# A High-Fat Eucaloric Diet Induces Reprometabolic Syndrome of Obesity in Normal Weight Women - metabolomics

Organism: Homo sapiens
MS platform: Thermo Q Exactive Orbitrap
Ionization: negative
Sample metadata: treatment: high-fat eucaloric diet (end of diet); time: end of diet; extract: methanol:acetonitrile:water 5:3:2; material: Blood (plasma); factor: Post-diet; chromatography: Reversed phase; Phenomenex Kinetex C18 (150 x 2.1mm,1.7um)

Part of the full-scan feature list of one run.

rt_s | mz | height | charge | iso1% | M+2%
160 | 248.080 | 7.8e4 | - | - | -
160 | 305.198 | 6.4e4 | - | - | -
160 | 465.359 | 5.6e4 | - | - | -
161 | 313.079 | 1.0e5 | - | - | -
161 | 239.060 | 2.5e5 | - | - | -
161 | 223.028 | 6.0e4 | - | - | -
162 | 375.314 | 8.3e4 | - | - | -
162 | 160.934 | 2.1e5 | - | - | -
162 | 389.289 | 1.2e5 | - | - | -
162 | 217.854 | 1.0e5 | - | - | -
162 | 215.010 | 8.2e4 | - | - | -
162 | 421.333 | 5.2e4 | - | - | -
163 | 216.853 | 3.9e5 | - | - | -
163 | 161.913 | 1.1e5 | - | - | -
163 | 465.308 | 6.7e4 | - | - | -
163 | 146.024 | 6.6e4 | - | - | -
163 | 510.364 | 6.0e4 | - | - | -
163 | 581.456 | 3.4e5 | 1 | 39 | -
163 | 69.808 | 2.9e5 | - | - | -
163 | 379.159 | 2.0e5 | - | - | -
163 | 337.192 | 1.4e5 | - | - | -
163 | 67.726 | 1.4e5 | - | - | -
163 | 364.211 | 1.4e5 | - | - | -
163 | 171.102 | 9.7e4 | - | - | -
163 | 831.601 | 9.2e4 | - | - | -
163 | 832.607 | 8.7e4 | - | - | -
163 | 77.013 | 7.7e4 | - | - | -
163 | 208.062 | 7.6e4 | - | - | -
163 | 744.548 | 6.3e4 | - | - | -
163 | 613.329 | 6.1e4 | - | - | -
163 | 256.132 | 6.1e4 | - | - | -
163 | 199.170 | 6.0e4 | - | - | -
163 | 206.068 | 5.6e4 | - | - | -
163 | 419.151 | 2.5e5 | - | - | -
163 | 392.283 | 2.4e5 | - | - | -
163 | 536.381 | 1.8e5 | 1 | 34 | -
163 | 753.626 | 1.8e5 | 1 | 59 | -
163 | 363.195 | 7.6e4 | - | - | -
163 | 415.208 | 7.2e4 | - | - | -
164 | 557.458 | 1.6e5 | - | - | -
164 | 429.213 | 8.9e4 | - | - | -
164 | 511.359 | 6.4e4 | - | - | -
164 | 463.344 | 5.8e4 | - | - | -
164 | 614.359 | 2.0e5 | - | - | -
164 | 226.073 | 9.8e4 | - | - | -
164 | 174.886 | 6.0e4 | - | - | -
164 | 136.890 | 3.7e5 | - | - | -
164 | 367.262 | 2.7e5 | - | - | -
164 | 146.965 | 1.4e5 | - | - | -
164 | 113.071 | 6.6e4 | - | - | -
164 | 786.674 | 5.7e4 | - | - | -
164 | 473.220 | 4.7e4 | - | - | -
165 | 792.552 | 8.7e4 | - | - | -
165 | 116.923 | 2.3e5 | - | - | -
165 | 389.283 | 1.6e5 | - | - | -
165 | 256.846 | 1.6e5 | - | - | -
165 | 785.671 | 1.1e5 | - | - | -
165 | 373.278 | 7.4e4 | - | - | -
165 | 816.533 | 7.2e4 | - | - | -
165 | 129.975 | 7.1e4 | - | - | -
165 | 535.274 | 6.3e4 | - | - | -
165 | 378.304 | 5.5e4 | - | - | -
165 | 102.955 | 5.4e4 | - | - | -
165 | 110.023 | 9.0e4 | - | - | -
165 | 214.859 | 4.2e4 | - | - | -
166 | 201.906 | 1.2e5 | - | - | -
166 | 94.028 | 7.7e4 | - | - | -
166 | 854.587 | 6.4e4 | - | - | -
166 | 124.058 | 6.2e4 | - | - | -
166 | 292.132 | 5.5e4 | - | - | -
166 | 213.078 | 6.1e4 | - | - | -
167 | 258.100 | 4.5e4 | - | - | -
167 | 868.602 | 8.7e4 | - | - | -
167 | 790.539 | 7.9e4 | - | - | -
167 | 207.088 | 6.4e4 | - | - | -
167 | 831.675 | 5.9e4 | - | - | -
168 | 571.513 | 2.4e5 | 1 | 38 | -
168 | 299.259 | 1.8e5 | - | - | -
168 | 414.305 | 8.4e4 | - | - | -
168 | 535.405 | 1.2e5 | - | - | -
168 | 405.304 | 8.5e4 | - | - | -
168 | 205.966 | 7.0e4 | - | - | -
168 | 93.824 | 6.3e4 | - | - | -
168 | 843.588 | 5.8e4 | - | - | -
168 | 433.333 | 5.6e4 | - | - | -
169 | 235.074 | 7.8e4 | - | - | -
169 | 236.094 | 7.6e4 | - | - | -
169 | 137.082 | 7.1e4 | - | - | -
169 | 451.292 | 7.1e4 | - | - | -
169 | 245.116 | 7.1e4 | - | - | -
169 | 403.325 | 2.2e5 | - | - | -
169 | 688.582 | 1.3e5 | - | - | -
169 | 194.905 | 1.2e5 | - | - | -
169 | 587.340 | 1.2e5 | - | - | -
169 | 615.361 | 8.9e4 | - | - | -
169 | 597.529 | 1.4e5 | - | - | -
169 | 171.102 | 7.1e4 | - | - | -
170 | 116.923 | 3.8e5 | - | - | -
170 | 116.924 | 3.6e5 | - | - | -
170 | 106.044 | 1.0e5 | - | - | -
170 | 276.100 | 9.7e4 | - | - | -
170 | 94.028 | 9.7e4 | - | - | -
170 | 226.092 | 8.7e4 | - | - | -
170 | 140.939 | 8.6e4 | - | - | -
170 | 214.085 | 7.7e4 | - | - | -
170 | 290.116 | 7.7e4 | - | - | -
170 | 162.086 | 7.6e4 | - | - | -
170 | 109.003 | 7.0e4 | - | - | -
170 | 220.084 | 6.7e4 | - | - | -
170 | 332.138 | 6.7e4 | - | - | -
170 | 146.024 | 6.0e4 | - | - | -
170 | 142.019 | 5.6e4 | - | - | -
170 | 415.307 | 1.3e5 | - | - | -
170 | 253.084 | 9.5e4 | - | - | -
170 | 238.110 | 9.3e4 | - | - | -
170 | 208.062 | 9.0e4 | - | - | -
170 | 268.132 | 9.0e4 | - | - | -
170 | 227.069 | 8.6e4 | - | - | -
170 | 192.088 | 8.2e4 | - | - | -
170 | 401.291 | 8.1e4 | - | - | -
170 | 258.100 | 8.0e4 | - | - | -
170 | 256.132 | 8.0e4 | - | - | -
170 | 296.127 | 7.7e4 | - | - | -
170 | 268.096 | 7.3e4 | - | - | -
170 | 118.003 | 7.1e4 | - | - | -
170 | 199.170 | 7.1e4 | - | - | -
170 | 248.080 | 6.9e4 | - | - | -
170 | 206.068 | 6.8e4 | - | - | -
170 | 259.095 | 6.4e4 | - | - | -
170 | 285.111 | 6.0e4 | - | - | -
170 | 139.061 | 6.0e4 | - | - | -
170 | 292.132 | 8.5e4 | - | - | -
170 | 101.034 | 8.5e4 | - | - | -
170 | 864.576 | 8.2e4 | - | - | -
171 | 126.030 | 1.0e5 | - | - | -
171 | 790.539 | 9.5e4 | - | - | -
171 | 122.032 | 8.3e4 | - | - | -
171 | 207.088 | 1.0e5 | - | - | -
171 | 597.369 | 3.5e5 | 1 | 46 | -
171 | 593.373 | 3.2e5 | 1 | 47 | -
171 | 701.595 | 3.0e5 | 1 | 49 | -
171 | 743.544 | 2.9e5 | - | - | -
171 | 473.385 | 2.2e5 | - | - | -
171 | 834.529 | 1.9e5 | 1 | 56 | -
171 | 898.492 | 1.7e5 | 1 | 64 | -
171 | 717.528 | 1.5e5 | - | - | -
171 | 451.326 | 1.5e5 | - | - | -
171 | 853.580 | 1.4e5 | - | - | -
171 | 818.593 | 1.1e5 | - | - | -
171 | 465.308 | 1.0e5 | - | - | -
171 | 451.292 | 9.8e4 | - | - | -
171 | 844.608 | 8.9e4 | - | - | -
171 | 305.198 | 8.5e4 | - | - | -
171 | 669.299 | 8.1e4 | - | - | -
171 | 93.399 | 7.8e4 | - | - | -
171 | 475.380 | 7.7e4 | - | - | -
171 | 93.824 | 7.2e4 | - | - | -
171 | 403.289 | 6.5e4 | - | - | -
171 | 86.062 | 5.7e4 | - | - | -
172 | 687.579 | 2.1e5 | - | - | -
172 | 378.293 | 1.8e5 | - | - | -
172 | 792.579 | 1.1e5 | - | - | -
172 | 557.457 | 8.5e4 | - | - | -
172 | 871.692 | 8.1e4 | - | - | -
172 | 137.939 | 7.1e4 | - | - | -
172 | 537.416 | 3.8e5 | 1 | 36 | -
172 | 794.571 | 2.0e5 | 1 | 51 | -
173 | 415.322 | 1.2e5 | - | - | -
173 | 611.330 | 3.5e5 | - | - | -
173 | 115.014 | 3.3e5 | - | - | -
173 | 724.529 | 6.9e4 | - | - | -
173 | 613.330 | 6.7e4 | - | - | -
173 | 97.328 | 1.0e5 | - | - | -
174 | 329.288 | 3.4e5 | - | - | -
174 | 716.524 | 3.2e5 | - | - | -
174 | 778.574 | 2.8e5 | - | - | -
174 | 534.355 | 2.0e5 | - | - | -
174 | 612.386 | 2.0e5 | - | - | -
174 | 447.349 | 1.9e5 | - | - | -
174 | 340.286 | 1.7e5 | - | - | -
174 | 201.957 | 1.3e5 | - | - | -
174 | 657.336 | 1.2e5 | - | - | -
174 | 792.552 | 1.2e5 | - | - | -
174 | 162.030 | 1.0e5 | - | - | -
174 | 474.389 | 8.7e4 | - | - | -
174 | 671.297 | 8.2e4 | - | - | -
174 | 124.058 | 7.0e4 | - | - | -
174 | 185.046 | 1.1e5 | - | - | -
174 | 263.105 | 1.1e5 | - | - | -
174 | 235.074 | 1.1e5 | - | - | -
174 | 186.041 | 7.6e4 | - | - | -
174 | 387.294 | 7.1e4 | - | - | -
174 | 182.950 | 6.7e4 | - | - | -
174 | 100.925 | 7.8e4 | - | - | -
175 | 116.893 | 1.1e5 | - | - | -
175 | 367.358 | 1.0e5 | - | - | -
175 | 248.080 | 9.0e4 | - | - | -
175 | 141.066 | 7.9e4 | - | - | -
175 | 143.070 | 6.4e4 | - | - | -
175 | 160.956 | 5.3e4 | - | - | -
